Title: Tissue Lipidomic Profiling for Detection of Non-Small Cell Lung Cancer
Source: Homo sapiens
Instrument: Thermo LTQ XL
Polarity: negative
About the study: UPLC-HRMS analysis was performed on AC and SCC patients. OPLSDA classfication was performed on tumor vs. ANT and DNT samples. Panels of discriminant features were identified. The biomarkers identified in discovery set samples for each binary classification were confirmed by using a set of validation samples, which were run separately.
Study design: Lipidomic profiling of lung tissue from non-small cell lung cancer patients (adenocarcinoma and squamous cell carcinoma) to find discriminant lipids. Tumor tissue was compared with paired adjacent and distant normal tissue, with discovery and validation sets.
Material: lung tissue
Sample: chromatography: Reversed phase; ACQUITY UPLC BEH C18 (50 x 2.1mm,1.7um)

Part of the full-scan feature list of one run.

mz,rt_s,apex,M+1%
233.1538,45,5.9e5,23
644.0107,45,1.3e5,-
425.0801,45,1.2e5,-
256.1910,45,1.2e5,-
505.2569,45,9.2e4,-
379.2483,45,9.1e4,-
239.1644,45,7.8e4,-
293.2115,47,6.0e5,27
498.2616,47,4.3e5,-
555.2718,47,3.5e5,36
544.2668,47,2.8e5,-
481.2566,47,1.9e5,-
296.2304,47,1.7e5,-
239.1141,47,1.1e5,-
249.1488,49,6.0e5,-
441.2519,49,4.3e5,-
343.2272,49,3.1e5,-
271.2273,49,2.9e5,-
485.2780,49,2.7e5,-
520.2670,49,2.6e5,-
460.3272,49,1.9e5,-
512.2983,49,1.8e5,-
228.0632,49,1.7e5,-
363.2533,49,1.6e5,-
468.3320,49,1.6e5,-
656.3181,49,1.4e5,-
542.2880,49,1.4e5,-
285.2064,49,1.3e5,-
570.2827,49,1.2e5,-
261.1490,49,1.1e5,-
253.2165,49,1.0e5,-
250.1442,50,4.3e5,-
538.3137,50,4.1e5,-
552.2722,50,3.3e5,-
317.2116,50,2.4e5,-
321.2429,50,2.4e5,-
279.2322,50,2.2e5,-
580.9502,50,2.2e5,-
221.1538,50,2.0e5,-
313.2380,50,1.7e5,-
